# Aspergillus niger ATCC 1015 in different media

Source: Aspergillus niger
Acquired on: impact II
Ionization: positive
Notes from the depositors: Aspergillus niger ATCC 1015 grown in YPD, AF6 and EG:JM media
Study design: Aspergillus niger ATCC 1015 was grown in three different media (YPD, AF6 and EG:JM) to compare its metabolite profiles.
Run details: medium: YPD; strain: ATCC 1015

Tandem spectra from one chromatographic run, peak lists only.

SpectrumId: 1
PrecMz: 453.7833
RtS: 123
mz: [130.0791, 136.0681, 153.0730, 153.1327, 159.0385, 159.9684, 197.1234, 198.1248, 206.0772, 209.1222, 210.1459, 223.1034, 225.1184, 226.0488, 238.0879, 253.0083, 256.8595, 259.9957, 261.1167, 265.9752, 271.0679, 271.9952, 273.0341, 279.1386, 283.9763, 291.0364, 294.1642, 296.1500, 297.0484, 302.0611, 305.9994, 330.0006, 343.8887, 350.0279, 357.9708, 375.0211]
RelativeIntensity: [29, 96, 34, 33, 28, 32, 96, 64, 60, 41, 31, 29, 100, 28, 31, 31, 35, 35, 39, 30, 28, 39, 33, 28, 29, 30, 29, 31, 54, 36, 34, 36, 33, 31, 55, 28]

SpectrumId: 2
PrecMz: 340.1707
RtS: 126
mz: [130.0582, 133.0594, 136.0535, 136.0705, 146.0540, 152.9993, 163.0776, 164.0280, 168.0615, 175.0803, 178.1154, 179.0777, 179.8589, 181.0922, 184.0574, 194.0732, 197.1253, 207.0977, 214.1385, 215.1446, 218.0741, 219.0405, 223.0128, 231.1084, 238.0827, 241.0661, 244.0533, 253.0551, 260.0965, 264.1180, 265.0753, 275.8868, 292.1159, 299.0971, 301.0666, 340.1698]
RelativeIntensity: [5, 5, 5, 5, 5, 6, 5, 5, 5, 7, 5, 6, 5, 10, 6, 5, 5, 5, 100, 12, 5, 5, 5, 58, 5, 5, 5, 6, 6, 5, 5, 6, 6, 6, 5, 9]

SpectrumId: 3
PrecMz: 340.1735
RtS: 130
mz: [136.0704, 141.0588, 152.0653, 162.0490, 164.0642, 166.1183, 168.0310, 179.1155, 180.1171, 185.0520, 192.0929, 194.0753, 203.1139, 207.1035, 207.9535, 212.1236, 214.0736, 214.1387, 215.1406, 216.1443, 217.0888, 226.1397, 229.0618, 231.1075, 232.1136, 250.8568, 253.0435, 254.7888, 258.1078, 263.0844, 296.0964, 297.0513, 302.0962, 317.0962, 324.0850, 324.1399]
RelativeIntensity: [8, 4, 9, 5, 9, 4, 4, 5, 4, 4, 4, 7, 6, 7, 5, 5, 5, 100, 28, 7, 4, 11, 5, 25, 7, 5, 6, 4, 4, 5, 6, 6, 5, 4, 6, 5]

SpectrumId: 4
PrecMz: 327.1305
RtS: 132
mz: [107.0427, 113.0282, 114.0365, 119.0432, 121.0593, 127.0440, 135.0601, 136.0692, 137.0728, 146.0538, 147.0384, 147.0611, 148.0685, 160.0703, 162.0488, 164.0648, 176.0644, 193.0916, 194.0948, 221.0871, 222.0892, 225.0859, 254.1133, 255.1166, 256.1199, 279.0909, 299.1341]
RelativeIntensity: [3, 2, 6, 7, 3, 2, 3, 100, 8, 7, 4, 3, 6, 5, 1, 3, 3, 10, 2, 12, 2, 4, 23, 4, 1, 2, 2]

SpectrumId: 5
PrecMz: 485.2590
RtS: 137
mz: [129.0627, 156.0359, 184.0234, 185.9666, 188.0692, 197.0837, 197.1231, 202.9500, 207.9662, 208.0581, 225.1192, 225.9875, 226.1208, 243.1304, 245.9801, 247.1140, 255.0388, 265.9130, 272.9897, 278.0453, 299.1369, 307.9922, 308.1435, 309.0479, 323.0538, 328.0659, 332.0184, 339.9172, 347.9148, 377.0515, 377.7882, 379.1296, 389.9516, 395.9979, 415.8399, 448.2642]
RelativeIntensity: [15, 13, 16, 12, 12, 14, 47, 12, 13, 13, 100, 13, 47, 30, 13, 12, 13, 12, 18, 21, 20, 13, 20, 16, 14, 14, 23, 12, 17, 17, 12, 12, 12, 13, 22, 14]

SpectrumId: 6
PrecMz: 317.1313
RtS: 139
mz: [123.0390, 130.0432, 142.0812, 148.0544, 178.9638, 178.9954, 181.0626, 207.0580, 214.1031, 221.0042, 221.9931, 222.1083, 228.9756, 230.0783, 237.9515, 240.1178, 242.0803, 252.0815, 256.0387, 256.1132, 256.2605, 260.1074, 268.0919, 279.0327, 279.2249, 280.0857, 281.0922, 298.0885, 298.1119, 299.0992, 302.0833, 303.0591, 304.0750, 314.0936, 314.1455, 314.3323]
RelativeIntensity: [16, 19, 45, 100, 12, 15, 12, 13, 11, 12, 11, 18, 12, 11, 22, 11, 12, 12, 11, 11, 23, 20, 26, 13, 23, 12, 12, 12, 11, 22, 12, 14, 16, 19, 15, 11]

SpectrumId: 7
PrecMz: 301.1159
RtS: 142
mz: [118.0591, 120.0746, 136.0694, 146.0537, 164.0647, 167.0541, 168.0573, 169.0704, 172.8547, 174.0484, 178.0797, 185.0640, 190.0806, 192.0605, 193.0634, 195.0483, 204.0624, 207.0856, 208.0936, 211.0810, 212.0848, 217.0452, 222.0748, 223.0784, 235.0823, 236.0891, 239.0774, 240.0793, 247.0824, 253.0702, 254.0769, 265.0924, 266.0939, 282.0734, 283.1042, 284.1058]
RelativeIntensity: [8, 6, 8, 11, 23, 34, 4, 7, 4, 7, 4, 5, 6, 75, 11, 4, 4, 5, 6, 100, 14, 5, 10, 4, 18, 7, 53, 13, 11, 20, 27, 5, 5, 18, 35, 6]

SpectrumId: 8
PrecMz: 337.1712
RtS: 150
mz: [127.0308, 128.1003, 136.0697, 141.0592, 145.0578, 146.1000, 147.0942, 153.0628, 158.0519, 160.0689, 165.0476, 165.0973, 166.0516, 167.9807, 170.0542, 171.0719, 178.0815, 182.0536, 185.1201, 193.1283, 195.1080, 214.1396, 218.0754, 218.1068, 219.1056, 219.7827, 236.0887, 240.0619, 244.0917, 246.1104, 257.0659, 260.0856, 272.0884, 278.0966, 284.0900, 320.1078]
RelativeIntensity: [44, 98, 46, 48, 42, 50, 54, 38, 46, 38, 58, 43, 38, 56, 69, 40, 73, 59, 100, 38, 95, 67, 66, 38, 41, 90, 42, 39, 48, 40, 41, 72, 77, 38, 44, 46]

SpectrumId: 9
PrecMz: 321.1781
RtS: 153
mz: [121.0622, 126.0856, 128.0410, 130.9353, 137.9696, 150.0542, 151.0682, 152.0580, 158.0899, 176.1013, 178.8676, 183.9983, 193.1239, 195.1039, 196.9866, 197.1239, 208.1285, 212.9810, 214.9787, 215.0611, 218.1088, 219.0591, 221.0740, 233.8207, 242.1125, 244.1285, 258.0293, 260.1696, 262.9089, 264.0590, 272.0873, 276.1175, 280.0946, 292.1477, 301.0513, 306.0896]
RelativeIntensity: [9, 22, 10, 10, 11, 13, 10, 13, 67, 100, 9, 10, 11, 9, 9, 12, 25, 10, 10, 10, 10, 10, 9, 10, 12, 9, 12, 13, 10, 10, 18, 10, 21, 12, 10, 11]

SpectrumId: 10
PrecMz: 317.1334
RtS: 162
mz: [126.0856, 142.0796, 148.0539, 149.0643, 175.0892, 192.0587, 192.0968, 200.0849, 206.0771, 215.0798, 227.8623, 230.0759, 249.8667, 251.8559, 252.0819, 252.1171, 256.1385, 256.2596, 258.1092, 259.1020, 267.8935, 268.0742, 269.1414, 274.0661, 276.0809, 277.9864, 279.1313, 279.2285, 279.8517, 280.2282, 286.0695, 290.1008, 298.1146, 299.1030, 302.0681, 315.1364]
RelativeIntensity: [13, 100, 84, 18, 14, 34, 16, 19, 30, 13, 13, 22, 13, 13, 94, 24, 13, 53, 13, 16, 13, 20, 14, 14, 15, 19, 13, 19, 14, 15, 18, 14, 15, 13, 16, 24]

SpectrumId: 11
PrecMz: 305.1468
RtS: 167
mz: [131.0618, 134.0549, 147.0377, 165.0485, 167.0531, 169.0681, 170.0572, 174.8674, 175.0667, 180.0960, 190.1157, 191.0872, 193.0683, 195.0501, 196.0892, 202.9885, 204.0958, 211.0810, 212.0849, 213.1188, 218.0748, 223.0779, 234.1079, 235.0797, 237.0954, 239.0784, 240.0815, 247.0819, 248.0846, 262.1002, 265.0911, 266.0933, 283.1039, 284.1056, 286.0652, 290.1307]
RelativeIntensity: [14, 12, 12, 17, 45, 15, 12, 8, 9, 71, 8, 15, 9, 9, 9, 8, 10, 100, 58, 11, 10, 10, 13, 23, 9, 42, 38, 26, 24, 16, 20, 8, 26, 37, 9, 12]

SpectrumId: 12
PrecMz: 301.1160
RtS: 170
mz: [130.0582, 142.1166, 158.0544, 167.0539, 168.0578, 169.0694, 173.0671, 185.0662, 185.1023, 186.0695, 187.0683, 195.0503, 207.0865, 208.0925, 211.0813, 212.0845, 213.1172, 214.1187, 219.0855, 222.0732, 223.0816, 224.0848, 235.0821, 236.0873, 237.0974, 239.0768, 240.0800, 241.0832, 247.0818, 248.0851, 253.0913, 265.0924, 266.0938, 283.1037, 284.1054, 285.1080]
RelativeIntensity: [7, 9, 3, 39, 5, 6, 2, 5, 3, 3, 3, 6, 6, 3, 100, 19, 8, 3, 6, 12, 7, 4, 14, 5, 7, 29, 9, 3, 17, 7, 4, 12, 3, 31, 7, 3]

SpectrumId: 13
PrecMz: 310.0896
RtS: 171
mz: [136.0713, 137.1249, 140.0636, 147.0368, 171.1047, 180.1336, 181.9943, 182.0747, 203.0642, 218.0758, 219.1337, 228.0585, 238.7963, 246.0712, 247.0767, 249.0037, 250.1034, 254.8661, 258.8596, 262.1022, 264.0828, 265.0869, 266.1007, 268.9548, 273.0536, 274.0139, 274.0672, 290.0971, 291.0897, 292.0779, 293.0765, 293.1007, 294.0940, 308.1094, 308.1484, 310.0938]
RelativeIntensity: [8, 5, 5, 9, 6, 7, 6, 6, 25, 67, 5, 10, 5, 100, 14, 5, 6, 7, 5, 6, 71, 13, 11, 5, 7, 8, 12, 10, 7, 32, 11, 6, 10, 13, 34, 7]

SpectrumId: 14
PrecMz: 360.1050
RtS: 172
mz: [108.0360, 168.0942, 190.0819, 191.0622, 194.0743, 212.0666, 222.1078, 223.9954, 226.0796, 227.0862, 234.0686, 240.0594, 251.0889, 253.0690, 254.0779, 255.0834, 256.0885, 267.0818, 272.0851, 280.1139, 281.0616, 282.0733, 283.0797, 283.1646, 284.0872, 296.0869, 300.0793, 313.0905, 313.9751, 314.0988, 315.1020, 329.0848, 342.0940, 343.0963, 344.0996, 360.1043]
RelativeIntensity: [1, 1, 1, 1, 4, 2, 1, 2, 2, 1, 1, 1, 2, 3, 6, 17, 4, 2, 1, 1, 2, 5, 4, 1, 2, 3, 2, 33, 1, 35, 8, 4, 100, 20, 4, 25]

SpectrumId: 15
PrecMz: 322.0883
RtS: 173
mz: [128.1006, 159.0623, 160.0327, 170.0515, 172.0335, 172.0703, 180.0955, 183.0626, 184.0703, 186.0888, 190.0445, 198.0137, 198.0519, 199.0646, 200.0653, 214.0472, 216.0241, 216.0606, 217.0268, 217.0667, 218.0753, 232.0554, 234.0333, 237.9688, 240.0612, 244.0553, 245.0605, 246.0657, 256.0557, 258.0694, 260.0503, 268.0566, 274.0659, 279.0887, 286.0689, 304.0789]
RelativeIntensity: [6, 3, 4, 3, 5, 4, 3, 3, 7, 3, 9, 6, 4, 3, 7, 3, 100, 5, 12, 8, 9, 11, 5, 3, 3, 11, 7, 3, 13, 6, 4, 4, 5, 13, 10, 18]

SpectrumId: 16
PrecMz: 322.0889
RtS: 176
mz: [132.0385, 160.0330, 172.0331, 180.0585, 184.0685, 188.0669, 190.0440, 196.0711, 198.0117, 198.0492, 199.0580, 200.0664, 201.0399, 211.0569, 216.0241, 216.0600, 217.0272, 217.0703, 226.0443, 228.0601, 232.0553, 234.0340, 240.0615, 242.0771, 243.0466, 244.0556, 245.0638, 246.0704, 256.0573, 258.0710, 268.0566, 274.0645, 279.0887, 286.0682, 304.0765, 305.0810]
RelativeIntensity: [4, 6, 16, 3, 4, 4, 14, 4, 4, 2, 5, 12, 3, 2, 100, 8, 5, 7, 3, 6, 8, 4, 5, 4, 2, 15, 10, 3, 20, 13, 3, 7, 7, 11, 13, 3]

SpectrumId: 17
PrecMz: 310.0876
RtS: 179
mz: [123.0398, 133.0581, 134.0543, 135.9755, 136.0688, 139.0329, 139.0904, 146.0900, 147.0375, 147.0734, 155.0825, 162.9720, 163.0500, 163.0682, 165.0136, 165.0474, 172.0698, 178.0432, 182.0748, 184.0677, 190.0818, 200.0655, 200.9519, 201.0710, 204.0593, 211.8643, 218.0752, 222.9615, 226.9733, 228.0592, 232.0560, 232.0918, 251.0693, 252.1141, 265.0954, 293.1164]
RelativeIntensity: [23, 10, 15, 12, 52, 12, 10, 19, 45, 12, 13, 11, 11, 12, 13, 13, 42, 30, 10, 13, 25, 47, 10, 22, 19, 11, 100, 13, 11, 11, 11, 11, 11, 12, 11, 13]

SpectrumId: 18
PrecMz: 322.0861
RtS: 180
mz: [119.0404, 120.0369, 121.0591, 136.0694, 147.0387, 153.1323, 158.0550, 160.0327, 161.1263, 162.0843, 165.0483, 166.0801, 181.9902, 189.0331, 192.0963, 194.0740, 200.0654, 201.0405, 201.7837, 208.0907, 213.0310, 215.9930, 216.0235, 216.0577, 217.0639, 218.0781, 240.0603, 245.0658, 249.1114, 254.0602, 256.0557, 257.0585, 279.0912, 286.0653, 304.0789, 305.0819]
RelativeIntensity: [12, 15, 13, 13, 17, 11, 12, 16, 16, 37, 25, 11, 12, 12, 12, 21, 32, 17, 12, 24, 12, 12, 100, 16, 15, 25, 13, 14, 22, 12, 13, 16, 29, 23, 14, 14]

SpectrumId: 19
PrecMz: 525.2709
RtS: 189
mz: [136.0692, 157.0913, 190.1168, 218.1123, 235.1393, 236.1421, 263.1352, 264.1379]
RelativeIntensity: [9, 3, 3, 2, 22, 4, 100, 16]

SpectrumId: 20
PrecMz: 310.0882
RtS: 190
mz: [119.0427, 121.0573, 123.0392, 134.0537, 136.0697, 141.0043, 147.0381, 150.9287, 162.0506, 164.8679, 165.0490, 169.0695, 169.0954, 172.0703, 173.0543, 176.0650, 178.0447, 181.1363, 183.0784, 188.0646, 190.0824, 200.0651, 201.0492, 201.0654, 203.0661, 204.0640, 208.0496, 216.0599, 218.0764, 220.0534, 230.0743, 232.0920, 237.0511, 246.0705, 248.0878, 270.1261]
RelativeIntensity: [19, 10, 20, 11, 100, 13, 21, 11, 17, 13, 22, 16, 13, 23, 13, 15, 46, 10, 16, 15, 12, 35, 14, 19, 26, 11, 12, 14, 57, 10, 15, 21, 10, 19, 15, 10]

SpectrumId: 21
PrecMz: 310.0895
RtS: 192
mz: [119.0427, 120.0460, 121.0107, 123.0363, 136.0686, 137.0731, 147.0382, 147.0717, 152.0640, 153.0977, 164.0641, 165.0484, 172.0704, 173.0087, 175.0668, 175.0928, 178.0440, 182.0747, 188.2217, 190.0812, 191.0861, 193.0440, 200.0645, 201.0495, 201.0703, 202.0788, 203.0624, 218.0749, 228.0591, 230.0746, 231.1093, 236.0860, 237.0514, 246.0690, 263.1147, 273.0261]
RelativeIntensity: [20, 23, 13, 14, 98, 21, 38, 14, 12, 13, 15, 55, 34, 12, 19, 12, 64, 15, 14, 34, 14, 14, 100, 19, 20, 15, 21, 61, 18, 18, 15, 22, 13, 23, 12, 23]

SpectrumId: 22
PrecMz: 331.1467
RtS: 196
mz: [118.0831, 126.0488, 136.0701, 137.0726, 142.0801, 144.0590, 148.0313, 153.0143, 155.1113, 156.0588, 158.0531, 160.0714, 168.0578, 173.0499, 197.1220, 199.1032, 200.0634, 201.1183, 205.0802, 208.8708, 210.0032, 218.0780, 219.0790, 220.9572, 243.1281, 244.0943, 244.1334, 250.0663, 251.1242, 255.0706, 256.8394, 256.9256, 271.0394, 276.1109, 294.0946, 329.1107]
RelativeIntensity: [38, 25, 19, 28, 18, 73, 28, 20, 44, 27, 24, 18, 20, 21, 32, 100, 22, 28, 19, 21, 20, 33, 47, 18, 94, 29, 44, 18, 22, 19, 23, 24, 22, 19, 19, 22]

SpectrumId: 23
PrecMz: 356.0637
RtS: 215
mz: [127.0871, 143.1196, 171.1521, 185.1676, 186.1687, 199.1813, 200.1848, 211.1385, 213.1977, 227.1321, 228.2163, 234.1064, 241.2282, 245.2252, 253.9965, 281.2617, 282.2628, 300.0282, 309.2933, 310.2960, 311.0650, 311.3095, 312.0685, 312.3121, 313.3088, 319.0740, 325.2899, 329.3195, 330.3230, 331.3226, 352.3376, 353.3387, 354.1124, 354.1477, 354.1887, 356.0620]
RelativeIntensity: [6, 9, 6, 4, 4, 8, 6, 14, 6, 6, 4, 3, 7, 6, 4, 3, 4, 4, 12, 6, 8, 100, 3, 44, 16, 4, 6, 70, 32, 8, 24, 12, 3, 3, 4, 4]

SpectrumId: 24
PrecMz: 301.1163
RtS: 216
mz: [151.0321, 153.9892, 167.0548, 168.0589, 169.0694, 172.0708, 185.0651, 190.0805, 193.0699, 194.0762, 195.0504, 195.0857, 206.0786, 207.0852, 208.0943, 211.0815, 212.0849, 213.0735, 213.0889, 219.0876, 222.0738, 223.0806, 224.0855, 235.0819, 236.0876, 237.0963, 239.0775, 240.0784, 241.0678, 247.0820, 248.0854, 253.0966, 265.0937, 266.0966, 283.1053, 284.1067]
RelativeIntensity: [2, 6, 30, 6, 5, 3, 9, 2, 6, 2, 9, 3, 4, 6, 5, 100, 11, 4, 2, 5, 14, 7, 3, 17, 9, 6, 30, 6, 3, 22, 3, 2, 12, 2, 33, 10]

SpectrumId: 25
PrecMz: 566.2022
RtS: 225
mz: [138.0843, 210.0033, 211.1394, 212.1424, 233.1224, 251.9976, 252.9880, 253.9941, 254.9960, 262.0332, 264.0518, 265.0533, 267.0654, 272.0058, 281.0156, 282.0624, 283.0740, 285.0717, 295.0936, 301.0354, 305.0340, 310.0584, 311.0630, 312.0690, 320.0538, 328.0659, 329.0744, 355.0318, 356.0634, 357.0695, 359.0315, 374.0697, 375.0609, 386.1263, 474.1886, 476.2050]
RelativeIntensity: [10, 6, 100, 9, 9, 5, 8, 99, 6, 8, 29, 5, 7, 9, 7, 15, 6, 7, 4, 7, 4, 26, 14, 6, 4, 8, 6, 5, 40, 16, 5, 5, 5, 5, 5, 4]

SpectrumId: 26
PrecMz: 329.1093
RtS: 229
mz: [120.0385, 121.0575, 121.0779, 135.0610, 136.0701, 140.0637, 148.0308, 148.0692, 149.0656, 153.1228, 158.0499, 161.0555, 163.0439, 165.0977, 168.0587, 168.9628, 172.0685, 181.0564, 184.0703, 185.0924, 186.0155, 189.9898, 191.9893, 192.0960, 205.8661, 206.0785, 208.0903, 210.0859, 219.1157, 250.1362, 251.0788, 253.0610, 253.1381, 258.1154, 327.1519, 329.1110]
RelativeIntensity: [62, 71, 41, 42, 62, 74, 82, 46, 84, 41, 49, 48, 79, 41, 91, 59, 52, 41, 40, 43, 45, 42, 43, 58, 42, 53, 100, 50, 70, 43, 56, 41, 40, 40, 51, 67]

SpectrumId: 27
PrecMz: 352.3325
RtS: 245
mz: [127.0876, 129.1024, 143.1193, 171.1511, 185.1664, 199.1833, 211.1385, 213.1989, 217.1943, 226.1378, 227.1348, 227.2144, 228.2174, 241.2306, 245.2255, 251.2680, 255.2466, 259.2411, 269.2626, 273.2563, 281.2646, 301.2900, 309.1423, 309.1754, 309.2944, 310.2974, 311.0647, 311.3095, 312.3134, 313.3102, 319.1621, 329.3203, 330.3241, 331.3211, 337.1349, 352.3365]
RelativeIntensity: [7, 2, 2, 2, 4, 3, 3, 5, 2, 2, 2, 7, 2, 5, 3, 3, 4, 3, 2, 3, 3, 3, 6, 3, 9, 3, 3, 100, 29, 9, 4, 74, 20, 3, 3, 38]

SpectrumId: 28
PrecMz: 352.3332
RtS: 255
mz: [113.0709, 140.0639, 162.0860, 192.0580, 193.0622, 195.0161, 200.0893, 201.0503, 202.0801, 202.9959, 206.0910, 210.0016, 211.1386, 216.0854, 217.0909, 218.0391, 223.0136, 225.9980, 229.1288, 241.0204, 248.1010, 253.9946, 263.0439, 264.0491, 264.0983, 265.0615, 266.1142, 267.0755, 268.0758, 272.0886, 281.0591, 282.0628, 285.1563, 286.1876, 303.1667, 338.1372]
RelativeIntensity: [34, 25, 23, 27, 25, 26, 40, 30, 27, 28, 25, 26, 45, 32, 36, 26, 38, 42, 25, 24, 58, 49, 35, 25, 64, 29, 100, 82, 22, 45, 25, 36, 33, 24, 30, 77]

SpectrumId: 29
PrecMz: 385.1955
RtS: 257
mz: [111.0378, 127.0334, 138.0843, 167.0488, 182.0738, 187.9499, 194.0743, 195.0712, 196.0889, 202.0793, 204.0833, 211.1396, 212.0868, 213.0820, 228.0968, 236.1120, 237.2123, 239.1375, 240.1270, 259.0892, 262.1388, 265.0428, 266.1128, 270.1119, 275.0657, 280.0896, 281.1483, 283.1033, 287.1300, 300.1175, 301.0349, 308.1243, 318.0922, 318.1298, 321.1358, 349.1099]
RelativeIntensity: [32, 17, 16, 11, 17, 11, 16, 15, 14, 11, 10, 19, 100, 23, 17, 10, 11, 21, 13, 11, 14, 18, 10, 12, 11, 14, 32, 28, 13, 11, 23, 10, 16, 12, 11, 14]

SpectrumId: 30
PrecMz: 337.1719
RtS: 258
mz: [132.0747, 136.0694, 158.0537, 162.0505, 164.0681, 184.0732, 187.0707, 195.0481, 195.0771, 208.1303, 215.0768, 217.0689, 219.0710, 223.0793, 223.0990, 226.0826, 228.0955, 235.0770, 242.0773, 244.0921, 246.0737, 246.1047, 251.0695, 252.0442, 254.0752, 256.0989, 258.0728, 260.0928, 268.0935, 274.0701, 278.0985, 293.0683, 293.1306, 295.0771, 296.0896, 322.1203]
RelativeIntensity: [50, 66, 52, 81, 66, 66, 49, 56, 79, 58, 80, 57, 50, 56, 53, 100, 69, 53, 79, 96, 66, 76, 49, 49, 49, 50, 56, 52, 49, 50, 50, 60, 50, 53, 63, 47]

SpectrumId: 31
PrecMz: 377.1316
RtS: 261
mz: [124.0322, 140.0641, 158.0889, 162.0492, 168.0599, 170.1095, 186.0854, 187.0885, 188.0718, 196.0558, 197.0865, 197.1227, 199.1381, 200.0655, 202.0923, 214.0436, 216.0943, 216.1184, 225.0334, 226.0831, 227.1337, 230.1337, 231.1384, 232.1033, 243.0823, 244.0917, 245.0955, 257.1425, 262.1051, 265.1122, 266.0974, 276.0814, 283.0995, 317.1320, 331.1263, 360.1053]
RelativeIntensity: [9, 40, 20, 13, 69, 10, 76, 15, 10, 12, 12, 16, 19, 19, 39, 11, 12, 21, 11, 17, 11, 100, 10, 18, 11, 69, 35, 11, 11, 10, 13, 9, 22, 10, 12, 16]

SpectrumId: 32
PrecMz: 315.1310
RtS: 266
mz: [167.0548, 168.0588, 169.0694, 185.0659, 192.0594, 193.0722, 195.0496, 198.0860, 206.0786, 207.0880, 208.0934, 211.0815, 212.0847, 213.0602, 213.0883, 219.0872, 220.0921, 222.0742, 223.0815, 225.0967, 235.0816, 236.0853, 237.0958, 239.0770, 240.0795, 241.0851, 247.0822, 248.0866, 253.0936, 254.0769, 256.2576, 265.0929, 266.0958, 283.1045, 284.1068, 298.1021]
RelativeIntensity: [25, 3, 3, 7, 2, 3, 9, 1, 4, 3, 3, 100, 12, 2, 1, 5, 3, 6, 6, 3, 47, 9, 4, 55, 11, 1, 27, 4, 4, 1, 1, 17, 3, 52, 9, 1]

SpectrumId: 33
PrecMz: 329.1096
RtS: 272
mz: [146.0543, 146.0886, 148.1060, 167.0539, 168.0613, 174.0864, 179.0762, 179.1121, 183.0852, 185.0650, 188.0633, 195.0524, 197.1219, 200.0642, 206.0781, 207.1068, 209.1237, 211.0821, 222.0733, 223.0818, 225.0602, 229.0928, 235.0822, 239.0797, 242.0768, 250.0675, 251.0776, 254.1143, 265.0947, 267.1037, 279.0714, 283.0734, 288.1676, 293.0862, 302.0857, 311.1008]
RelativeIntensity: [9, 10, 14, 16, 21, 12, 23, 100, 12, 10, 11, 9, 9, 15, 11, 64, 8, 19, 9, 20, 15, 32, 16, 15, 8, 9, 35, 10, 21, 9, 15, 37, 31, 9, 10, 15]

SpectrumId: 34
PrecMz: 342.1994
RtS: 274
mz: [136.0708, 146.0542, 147.0842, 148.0688, 152.0288, 152.0645, 154.0788, 161.1014, 162.0854, 168.0605, 168.2158, 178.1163, 180.0955, 181.0914, 182.0764, 192.0607, 197.1231, 205.0447, 206.0771, 212.1248, 214.0849, 220.1034, 221.0865, 224.0634, 232.0930, 234.1091, 244.1257, 245.1221, 248.0863, 281.0883, 282.1126, 295.1032, 296.0851, 299.0963, 309.0830, 327.0959]
RelativeIntensity: [13, 17, 19, 15, 14, 18, 18, 36, 22, 24, 22, 14, 18, 15, 25, 15, 100, 16, 13, 23, 14, 15, 16, 14, 16, 19, 13, 16, 19, 40, 17, 13, 19, 31, 47, 16]

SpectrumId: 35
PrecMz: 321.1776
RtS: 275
mz: [136.0698, 150.0851, 158.1100, 160.0690, 162.0493, 165.0484, 168.0571, 170.0766, 180.0587, 184.0704, 188.0640, 189.0722, 191.0765, 192.0593, 194.0761, 198.0863, 201.0969, 204.0609, 205.1048, 208.0570, 208.1289, 211.0824, 214.0827, 216.1314, 221.0633, 222.0698, 229.0927, 232.0925, 241.0832, 242.0746, 249.0878, 258.1474, 274.1416, 279.0904, 285.1100, 292.1504]
RelativeIntensity: [46, 70, 51, 50, 66, 49, 67, 54, 86, 41, 74, 55, 47, 77, 66, 51, 47, 83, 42, 74, 100, 48, 51, 44, 52, 49, 61, 43, 56, 45, 47, 51, 55, 45, 72, 47]

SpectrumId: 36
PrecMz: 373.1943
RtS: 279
mz: [120.0750, 149.0510, 158.0518, 160.0694, 162.0853, 168.0957, 170.0751, 172.0555, 181.0441, 186.0494, 194.0942, 194.1144, 196.0929, 206.0809, 212.1234, 213.0957, 214.1024, 215.1068, 216.1174, 220.0924, 223.1393, 227.1714, 230.1332, 231.1373, 233.1214, 234.1263, 241.1512, 244.0923, 253.1156, 259.1034, 265.1185, 270.1086, 290.1347, 313.1293, 337.1124, 354.1309]
RelativeIntensity: [3, 3, 3, 3, 9, 3, 3, 4, 3, 3, 3, 5, 3, 3, 6, 4, 100, 6, 19, 3, 4, 3, 38, 5, 3, 5, 3, 4, 3, 4, 3, 4, 3, 6, 4, 3]

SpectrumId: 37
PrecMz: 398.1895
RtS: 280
mz: [182.0773, 186.1065, 221.0744, 233.1232, 239.1708, 253.1490, 255.2013, 265.1112, 267.1115, 267.1667, 270.1086, 271.1130, 279.1319, 281.1460, 282.1505, 283.1535, 293.1475, 309.1410, 310.1454, 334.1064, 335.1130, 352.1140, 354.1648, 355.1499, 355.1905, 377.1093, 378.1180, 378.1542, 383.1212, 383.1812, 384.1494, 394.1114, 395.1555, 395.2213, 396.1552, 398.1899]
RelativeIntensity: [3, 6, 2, 2, 11, 2, 2, 2, 2, 7, 4, 3, 2, 100, 15, 3, 2, 60, 5, 4, 3, 2, 2, 2, 2, 2, 2, 2, 2, 2, 2, 2, 5, 2, 3, 37]

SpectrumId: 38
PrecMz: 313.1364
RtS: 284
mz: [120.0733, 125.0408, 140.0643, 146.0547, 150.0479, 152.0646, 165.0584, 166.0444, 167.0544, 168.0597, 169.0645, 170.0756, 178.0437, 181.0705, 182.0737, 188.0641, 195.0495, 195.0871, 196.0546, 199.0805, 209.0668, 210.0673, 211.0817, 211.1378, 222.0736, 225.0974, 231.0862, 235.0796, 236.0869, 239.0799, 239.1311, 247.0823, 249.0978, 267.1303, 283.1060, 313.1379]
RelativeIntensity: [4, 10, 57, 7, 6, 5, 4, 4, 8, 100, 10, 11, 6, 67, 15, 20, 7, 5, 5, 14, 12, 6, 15, 6, 5, 7, 4, 7, 4, 6, 5, 5, 4, 9, 8, 5]

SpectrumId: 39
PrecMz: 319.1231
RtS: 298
mz: [123.0384, 132.0381, 132.0748, 136.0693, 158.0909, 160.0706, 165.0489, 168.0735, 170.0898, 172.0700, 172.0901, 174.0854, 180.0751, 182.0550, 182.0736, 186.0862, 188.0640, 196.0719, 198.0853, 199.0887, 202.0802, 204.0955, 207.0848, 208.0914, 211.0832, 216.0965, 226.0824, 228.1001, 230.0765, 234.0706, 244.0924, 244.1412, 248.0890, 262.1026, 273.1562, 288.1672]
RelativeIntensity: [20, 22, 24, 69, 37, 100, 61, 22, 75, 68, 39, 23, 20, 26, 26, 24, 19, 35, 59, 24, 22, 22, 20, 21, 28, 57, 44, 23, 18, 21, 72, 25, 18, 30, 21, 25]

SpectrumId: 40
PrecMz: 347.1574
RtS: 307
mz: [123.0375, 136.0687, 138.0847, 140.1013, 156.0954, 158.0900, 162.0494, 165.0488, 175.1172, 195.0508, 202.0805, 203.0838, 214.0826, 221.0660, 222.0723, 225.0594, 230.0770, 237.0610, 241.0697, 242.0416, 243.1297, 251.0755, 252.0806, 259.0808, 263.0771, 265.0578, 271.0559, 281.0888, 282.0914, 287.0747, 291.0725, 297.0956, 299.0976, 309.0835, 310.0866, 327.0944]
RelativeIntensity: [6, 7, 26, 8, 6, 8, 8, 16, 6, 12, 100, 12, 13, 5, 7, 11, 5, 8, 6, 13, 8, 13, 8, 22, 18, 6, 19, 55, 12, 9, 12, 6, 19, 56, 11, 8]
